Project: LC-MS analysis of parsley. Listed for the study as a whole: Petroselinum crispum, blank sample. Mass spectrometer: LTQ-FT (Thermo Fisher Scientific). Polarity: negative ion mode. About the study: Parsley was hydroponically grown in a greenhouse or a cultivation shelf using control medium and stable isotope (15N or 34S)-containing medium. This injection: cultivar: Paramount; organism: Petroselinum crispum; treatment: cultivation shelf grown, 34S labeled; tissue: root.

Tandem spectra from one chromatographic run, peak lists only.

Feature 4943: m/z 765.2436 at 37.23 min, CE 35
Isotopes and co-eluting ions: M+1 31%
237.219, 3
272.218, 1
281.157, 1
282.136, 2
363.141, 100
484.223, 1
537.517, 1
542.278, 1
572.261, 1
591.314, 2
602.457, 1
603.520, 3
641.360, 1
671.433, 2
677.714, 1
719.413, 3
721.394, 5
734.517, 3
746.472, 6
747.603, 5

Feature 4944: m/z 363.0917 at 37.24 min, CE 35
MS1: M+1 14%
123.073, 2
171.142, 2
201.194, 1
219.180, 1
237.229, 26
281.172, 100
319.198, 10
345.208, 3

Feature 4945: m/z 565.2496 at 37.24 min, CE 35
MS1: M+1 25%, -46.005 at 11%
223.158, 1
269.198, 2
290.232, 3
312.340, 5
323.089, 12
326.739, 2
330.202, 3
338.338, 2
341.109, 4
373.066, 2
389.307, 60
403.289, 19
404.204, 2
425.111, 4
429.172, 1
431.247, 2
433.098, 2
445.377, 3
460.983, 1
477.294, 2
503.283, 15
505.291, 6
519.354, 100
521.292, 4
523.438, 2
535.442, 4
547.160, 8
548.723, 4

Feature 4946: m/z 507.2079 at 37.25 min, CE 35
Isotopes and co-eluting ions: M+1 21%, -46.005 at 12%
461.258, 100

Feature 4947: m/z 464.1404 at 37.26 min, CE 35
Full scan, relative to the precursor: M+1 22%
149.040, 18
149.894, 6
161.003, 16
162.006, 4
180.164, 10
201.116, 5
233.887, 4
263.276, 9
292.721, 6
294.204, 7
299.097, 6
301.157, 4
308.287, 7
331.108, 100
332.319, 5
335.175, 10
341.227, 4
354.322, 4
359.030, 6
373.232, 10
376.078, 9
386.294, 16
401.108, 6
417.118, 35
420.052, 25
427.470, 9
445.151, 18
446.271, 37

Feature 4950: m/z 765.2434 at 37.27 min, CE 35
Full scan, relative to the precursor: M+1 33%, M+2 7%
308.116, 13
319.181, 6
337.261, 10
363.249, 100
364.142, 32
372.337, 12
459.829, 9
479.137, 5
497.013, 23
503.533, 13
505.915, 12
540.299, 24
574.204, 16
621.402, 48
633.839, 10
639.294, 46
643.508, 19
648.663, 10
650.332, 18
663.447, 23
676.624, 26
718.834, 9
722.109, 14
736.075, 6
747.345, 14
749.515, 22

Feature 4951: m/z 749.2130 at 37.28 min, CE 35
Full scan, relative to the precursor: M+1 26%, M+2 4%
383.179, 1
442.317, 1
443.039, 1
589.265, 2
665.271, 2
689.176, 1
705.313, 2
707.273, 100
733.547, 3

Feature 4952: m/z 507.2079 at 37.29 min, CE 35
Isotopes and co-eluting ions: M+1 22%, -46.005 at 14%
345.134, 1
447.359, 1
461.270, 100
489.186, 1

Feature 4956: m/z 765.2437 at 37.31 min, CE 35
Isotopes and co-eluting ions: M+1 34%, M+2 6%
311.133, 6
363.276, 77
364.353, 28
390.345, 7
410.484, 6
415.223, 16
439.695, 16
484.219, 9
490.106, 20
500.168, 19
556.213, 18
558.477, 19
585.488, 17
590.176, 6
592.705, 17
604.379, 6
631.389, 9
637.493, 24
677.484, 13
679.636, 22
691.608, 12
706.559, 16
718.399, 25
722.394, 40
747.552, 78
748.433, 100
749.721, 25
756.606, 32

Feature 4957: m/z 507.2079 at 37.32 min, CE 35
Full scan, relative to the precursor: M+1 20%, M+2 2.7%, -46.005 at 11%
461.286, 100
488.334, 2
489.244, 2

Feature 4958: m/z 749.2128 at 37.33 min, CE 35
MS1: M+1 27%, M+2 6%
382.165, 2
383.361, 2
705.313, 3
706.214, 5
707.321, 100
733.228, 2

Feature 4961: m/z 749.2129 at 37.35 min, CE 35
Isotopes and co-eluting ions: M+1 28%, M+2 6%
381.249, 2
635.093, 1
665.287, 1
689.455, 1
705.197, 3
707.232, 100
733.297, 1

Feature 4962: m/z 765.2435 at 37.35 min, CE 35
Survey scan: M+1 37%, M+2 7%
361.260, 12
363.249, 100
364.088, 74
382.336, 54
390.286, 14
434.270, 24
436.693, 10
492.305, 13
518.238, 10
519.427, 17
562.560, 36
586.439, 21
598.832, 10
602.523, 9
626.486, 43
635.864, 37
655.710, 11
664.416, 8
670.380, 24
686.506, 8
704.349, 22
720.018, 33
722.026, 29
734.573, 36
736.340, 19
744.086, 38
747.448, 27
748.288, 44

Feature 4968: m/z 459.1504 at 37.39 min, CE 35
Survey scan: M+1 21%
130.867, 2
157.099, 18
160.878, 4
163.016, 4
173.085, 61
174.974, 44
179.049, 5
191.166, 6
193.077, 9
215.014, 9
222.985, 2
233.289, 3
234.967, 9
261.187, 1
318.909, 6
337.308, 16
341.350, 13
355.165, 3
373.343, 4
380.381, 2
391.230, 2
397.213, 2
399.296, 100
412.164, 3
415.348, 5
423.121, 8
441.273, 92
442.286, 2

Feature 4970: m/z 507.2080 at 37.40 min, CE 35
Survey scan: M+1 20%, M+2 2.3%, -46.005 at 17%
253.026, 2
333.244, 2
462.404, 7
463.268, 100
465.284, 20
491.158, 1

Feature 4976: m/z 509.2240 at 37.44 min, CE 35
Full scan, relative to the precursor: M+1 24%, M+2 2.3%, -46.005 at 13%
253.112, 1
462.772, 6
463.387, 100
465.248, 22

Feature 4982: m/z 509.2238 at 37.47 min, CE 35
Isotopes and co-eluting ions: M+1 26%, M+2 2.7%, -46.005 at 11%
253.093, 1
463.348, 100
465.269, 28

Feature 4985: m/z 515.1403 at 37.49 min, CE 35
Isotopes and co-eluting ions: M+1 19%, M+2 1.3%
159.140, 5
173.115, 16
174.936, 24
176.998, 69
185.143, 4
187.134, 8
193.066, 26
195.031, 7
201.254, 4
215.073, 40
217.044, 5
235.141, 9
277.020, 15
337.138, 49
339.186, 59
342.993, 3
352.391, 4
353.101, 13
355.247, 19
375.231, 4
381.142, 5
395.474, 9
455.420, 5
469.293, 10
471.303, 100
492.917, 4
496.756, 24
497.376, 59

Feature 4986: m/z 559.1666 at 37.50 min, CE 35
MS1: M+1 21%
293.185, 1
299.163, 1
413.252, 8
417.143, 1
421.309, 10
431.165, 100
513.194, 3
515.332, 1

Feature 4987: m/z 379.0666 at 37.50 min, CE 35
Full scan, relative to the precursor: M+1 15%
175.101, 3
185.085, 5
186.933, 6
189.120, 3
197.114, 4
199.203, 2
201.059, 3
203.017, 11
213.085, 1
214.974, 30
215.981, 100
217.136, 14
226.106, 2
227.089, 19
228.987, 4
230.110, 1
231.121, 5
232.031, 2
233.107, 5
239.113, 1
243.114, 2
245.118, 21
247.056, 2
257.056, 12
259.046, 3
269.053, 2
275.141, 1
335.259, 11

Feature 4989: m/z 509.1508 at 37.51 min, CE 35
253.150, 2
271.194, 1
333.285, 1
463.232, 100
465.334, 30

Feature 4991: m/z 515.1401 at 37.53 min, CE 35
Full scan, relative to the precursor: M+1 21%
158.916, 7
172.972, 28
174.977, 24
176.948, 100
193.073, 81
194.962, 4
214.975, 31
217.188, 26
219.010, 4
231.202, 2
235.088, 11
277.205, 4
304.168, 2
319.303, 5
332.914, 4
337.149, 78
339.126, 51
341.256, 6
352.077, 2
352.766, 3
354.951, 4
357.289, 3
395.320, 12
452.958, 6
455.329, 4
469.811, 7
471.261, 65
497.198, 95

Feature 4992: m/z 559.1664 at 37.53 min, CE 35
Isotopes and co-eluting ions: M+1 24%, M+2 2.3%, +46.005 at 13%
293.095, 1
299.208, 1
413.261, 8
417.157, 1
421.268, 6
431.193, 100
513.172, 4
541.290, 1

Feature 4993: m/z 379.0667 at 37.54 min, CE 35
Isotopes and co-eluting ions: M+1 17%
175.117, 3
185.037, 5
187.033, 8
189.056, 5
197.037, 4
199.106, 2
201.152, 3
203.009, 13
213.073, 2
215.060, 34
215.999, 100
217.065, 17
226.011, 1
227.065, 22
229.076, 5
230.006, 2
231.070, 5
231.963, 2
233.023, 4
239.135, 2
245.039, 23
247.086, 5
257.042, 11
259.098, 4
269.168, 2
274.908, 2
299.187, 1
335.081, 13

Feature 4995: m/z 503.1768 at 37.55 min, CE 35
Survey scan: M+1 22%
161.090, 35
179.005, 36
192.952, 16
197.136, 9
203.100, 10
220.971, 48
235.093, 9
245.141, 11
262.742, 12
297.344, 9
315.246, 33
323.370, 16
337.215, 12
341.136, 100
343.229, 90
354.237, 6
359.262, 52
383.241, 6
397.165, 8
401.481, 8
413.298, 35
457.246, 7
458.464, 10
459.149, 11
460.174, 13
485.339, 31
487.355, 10
493.680, 13

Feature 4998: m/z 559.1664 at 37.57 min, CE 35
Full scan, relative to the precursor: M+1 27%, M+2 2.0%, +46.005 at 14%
299.098, 1
413.260, 6
417.281, 1
421.175, 7
431.169, 100
513.153, 2

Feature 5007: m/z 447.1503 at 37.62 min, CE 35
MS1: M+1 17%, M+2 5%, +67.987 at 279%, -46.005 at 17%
183.114, 1
195.084, 2
203.013, 1
239.160, 2
244.937, 2
248.991, 2
261.211, 3
265.193, 4
267.324, 2
277.318, 1
284.261, 3
285.085, 2
306.071, 3
317.679, 2
337.227, 2
345.213, 2
361.148, 4
365.259, 2
379.388, 1
385.243, 2
386.310, 2
389.262, 2
392.086, 3
399.231, 2
401.219, 100
403.312, 8
429.393, 6
432.013, 3

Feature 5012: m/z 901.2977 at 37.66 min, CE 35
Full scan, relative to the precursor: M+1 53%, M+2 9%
363.153, 60
367.110, 8
385.266, 20
445.059, 7
459.148, 4
460.284, 11
470.454, 6
513.489, 10
516.519, 6
557.171, 7
563.308, 14
579.882, 4
613.261, 24
619.319, 4
694.021, 9
707.648, 6
721.339, 9
725.569, 9
738.289, 11
739.216, 11
772.936, 4
817.880, 4
829.647, 5
857.256, 100
865.567, 15
869.149, 7
871.023, 5
882.626, 9

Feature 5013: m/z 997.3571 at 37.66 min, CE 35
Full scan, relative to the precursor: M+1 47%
364.171, 34
399.250, 8
437.450, 12
442.294, 8
511.051, 12
525.418, 8
537.254, 31
563.434, 19
597.132, 8
608.558, 39
614.147, 24
620.701, 26
628.728, 6
640.470, 25
673.176, 100
709.330, 36
799.127, 17
805.006, 31
833.368, 12
835.257, 24
861.380, 7
864.357, 60
865.122, 25
903.661, 10
952.007, 28
952.867, 28
974.552, 71
977.116, 8

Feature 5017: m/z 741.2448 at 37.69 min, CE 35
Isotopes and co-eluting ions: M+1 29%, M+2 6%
363.284, 4
371.193, 1
457.133, 2
478.377, 3
523.121, 1
533.285, 100
543.464, 1
549.050, 1
579.119, 6
678.275, 1
682.348, 1
693.531, 2
694.548, 10
696.550, 3
697.297, 30
723.147, 5

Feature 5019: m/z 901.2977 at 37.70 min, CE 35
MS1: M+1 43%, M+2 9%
362.961, 6
381.287, 7
441.211, 24
459.125, 6
460.334, 13
514.472, 11
515.406, 10
525.092, 16
537.196, 4
538.192, 19
563.461, 8
589.493, 8
596.376, 10
612.291, 11
619.724, 21
637.056, 16
645.158, 4
671.511, 20
719.188, 37
725.394, 10
777.375, 9
778.340, 5
854.957, 13
857.038, 100
857.955, 10
860.490, 15
882.706, 6
883.564, 27

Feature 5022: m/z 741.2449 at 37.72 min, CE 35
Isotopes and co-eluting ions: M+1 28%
363.206, 3
371.324, 1
403.697, 1
481.266, 1
524.001, 3
533.211, 100
579.201, 4
612.449, 2
639.618, 2
692.980, 1
694.181, 6
694.877, 11
697.188, 38
723.273, 1
724.819, 1

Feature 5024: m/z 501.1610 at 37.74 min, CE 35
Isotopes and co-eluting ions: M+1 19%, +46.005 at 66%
143.001, 6
159.006, 29
160.970, 18
173.054, 8
175.130, 8
177.107, 32
179.020, 70
189.111, 9
193.130, 10
199.034, 7
201.060, 19
215.014, 5
219.038, 10
221.125, 63
223.048, 6
243.062, 20
261.229, 8
262.973, 100
321.159, 7
323.156, 7
337.125, 8
339.317, 4
381.210, 27
395.167, 5
423.336, 6
441.408, 8
459.249, 7
483.298, 13

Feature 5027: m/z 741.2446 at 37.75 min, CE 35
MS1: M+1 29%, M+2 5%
341.817, 2
363.368, 1
520.160, 1
523.399, 2
533.280, 100
579.262, 2
611.228, 1
630.612, 1
648.594, 1
655.291, 1
679.375, 1
680.904, 1
694.147, 4
694.987, 5
696.751, 7
697.358, 41
722.676, 3
723.416, 5

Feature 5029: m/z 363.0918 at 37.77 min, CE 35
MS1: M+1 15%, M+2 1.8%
138.027, 1
171.141, 3
201.149, 2
207.183, 1
219.014, 1
237.120, 25
281.146, 100
319.173, 13
345.144, 26

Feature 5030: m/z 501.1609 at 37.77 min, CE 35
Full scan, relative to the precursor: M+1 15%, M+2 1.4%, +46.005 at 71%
159.036, 45
160.896, 19
174.998, 7
176.999, 53
179.018, 87
193.030, 7
195.051, 7
199.118, 8
201.113, 24
203.120, 5
217.055, 6
218.926, 11
221.134, 76
233.111, 5
235.058, 7
243.144, 27
245.013, 11
261.155, 6
262.881, 100
285.253, 5
322.982, 7
339.062, 11
381.265, 35
422.985, 11
455.495, 8
457.121, 9
482.531, 12
483.268, 14

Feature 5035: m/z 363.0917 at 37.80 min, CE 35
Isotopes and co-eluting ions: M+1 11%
123.099, 1
137.984, 2
171.199, 2
183.195, 1
201.176, 3
219.096, 2
237.132, 25
257.318, 3
281.194, 100
319.186, 12
345.145, 38

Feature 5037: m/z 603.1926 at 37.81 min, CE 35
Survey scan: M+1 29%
171.123, 1
185.007, 1
189.027, 29
231.073, 5
261.129, 8
293.105, 1
303.114, 4
321.162, 9
363.215, 4
387.332, 1
419.206, 2
431.212, 72
433.363, 5
439.107, 1
465.239, 100
559.170, 5
580.988, 1
584.268, 1
585.360, 7

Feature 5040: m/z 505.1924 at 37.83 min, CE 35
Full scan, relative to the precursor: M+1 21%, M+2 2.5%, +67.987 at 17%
161.018, 2
163.048, 2
179.047, 2
181.053, 2
183.201, 2
193.114, 2
221.006, 4
325.214, 3
343.206, 100
345.282, 28
361.329, 11
385.236, 2
403.288, 1
445.180, 1
459.232, 10
460.436, 3
461.424, 2
486.561, 2
487.282, 21

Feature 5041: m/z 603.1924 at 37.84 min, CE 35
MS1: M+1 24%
170.933, 1
189.062, 26
213.120, 2
231.159, 5
261.083, 10
292.960, 1
303.165, 1
311.129, 1
321.282, 9
345.284, 1
363.292, 4
387.118, 1
405.183, 1
413.392, 1
418.242, 2
431.248, 74
432.348, 3
433.318, 2
447.314, 2
465.215, 100
479.092, 1
515.411, 1
517.137, 1
558.240, 2
559.312, 8
566.391, 1
584.495, 2
585.340, 6

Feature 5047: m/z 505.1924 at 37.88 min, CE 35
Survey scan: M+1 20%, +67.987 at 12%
161.011, 2
163.062, 2
178.914, 2
183.026, 1
221.035, 5
262.802, 1
285.102, 1
325.115, 4
343.251, 100
345.219, 30
357.201, 2
361.251, 11
385.080, 2
387.390, 2
403.724, 2
459.316, 6
487.285, 20

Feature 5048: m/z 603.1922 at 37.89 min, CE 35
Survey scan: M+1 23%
171.156, 2
189.098, 27
213.158, 1
231.101, 5
261.012, 7
262.118, 1
293.294, 1
299.116, 2
303.195, 4
321.200, 14
333.173, 2
363.277, 4
413.294, 2
417.395, 2
431.250, 70
433.288, 2
437.384, 1
439.076, 1
443.530, 1
447.379, 1
465.319, 100
505.530, 1
515.324, 1
559.341, 19
573.129, 1
585.273, 8

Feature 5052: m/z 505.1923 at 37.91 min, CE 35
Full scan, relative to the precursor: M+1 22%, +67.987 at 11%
160.965, 1
163.118, 1
179.058, 2
183.028, 2
193.067, 1
221.048, 5
235.125, 1
325.259, 3
327.265, 2
343.171, 100
345.312, 29
357.284, 4
361.257, 13
385.369, 2
403.301, 1
459.281, 6
487.334, 22

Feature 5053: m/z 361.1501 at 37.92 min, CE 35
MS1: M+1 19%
112.933, 2
118.836, 1
137.116, 5
138.977, 1
155.072, 2
169.047, 4
179.020, 5
181.091, 7
183.153, 12
199.124, 17
223.139, 9
235.293, 1
237.173, 1
241.103, 8
253.132, 1
263.105, 2
281.179, 8
289.048, 1
317.058, 3
343.194, 100

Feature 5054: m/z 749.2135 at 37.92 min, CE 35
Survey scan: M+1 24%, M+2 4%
705.383, 100

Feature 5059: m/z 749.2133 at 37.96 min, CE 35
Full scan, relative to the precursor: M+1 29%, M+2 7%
705.363, 100

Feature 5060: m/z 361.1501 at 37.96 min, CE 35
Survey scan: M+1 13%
113.015, 2
118.886, 2
136.956, 6
139.055, 1
155.153, 1
161.037, 1
166.884, 1
169.097, 4
178.952, 4
181.109, 7
183.097, 14
199.106, 16
223.193, 9
237.070, 1
241.056, 7
253.230, 2
281.185, 1
317.189, 1
343.190, 100

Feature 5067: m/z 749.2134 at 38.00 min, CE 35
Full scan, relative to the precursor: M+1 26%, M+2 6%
705.271, 100

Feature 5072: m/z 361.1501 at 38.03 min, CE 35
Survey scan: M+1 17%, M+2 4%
112.970, 1
119.042, 1
128.946, 1
137.092, 4
138.884, 2
155.117, 2
168.952, 2
179.176, 4
181.092, 8
183.145, 18
199.108, 15
223.087, 9
240.914, 6
253.229, 1
343.203, 100

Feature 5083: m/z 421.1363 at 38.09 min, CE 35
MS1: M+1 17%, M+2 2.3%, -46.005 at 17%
134.960, 2
150.876, 2
160.886, 1
177.026, 8
179.100, 17
241.033, 14
243.042, 7
252.286, 1
255.128, 12
258.973, 2
317.370, 5
328.724, 3
331.130, 1
333.273, 1
359.373, 2
360.863, 1
375.260, 100
376.240, 2
377.335, 10
403.125, 10

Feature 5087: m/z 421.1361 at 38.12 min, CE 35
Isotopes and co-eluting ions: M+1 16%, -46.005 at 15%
135.069, 1
177.087, 2
179.133, 18
240.996, 22
243.057, 5
255.082, 4
259.091, 1
261.196, 1
271.308, 3
275.176, 4
291.012, 3
298.253, 1
301.104, 2
311.160, 2
324.873, 2
338.910, 1
347.330, 3
361.112, 5
363.216, 2
375.235, 100
377.121, 6
385.125, 3
391.394, 4
402.364, 3
403.228, 10
405.194, 2
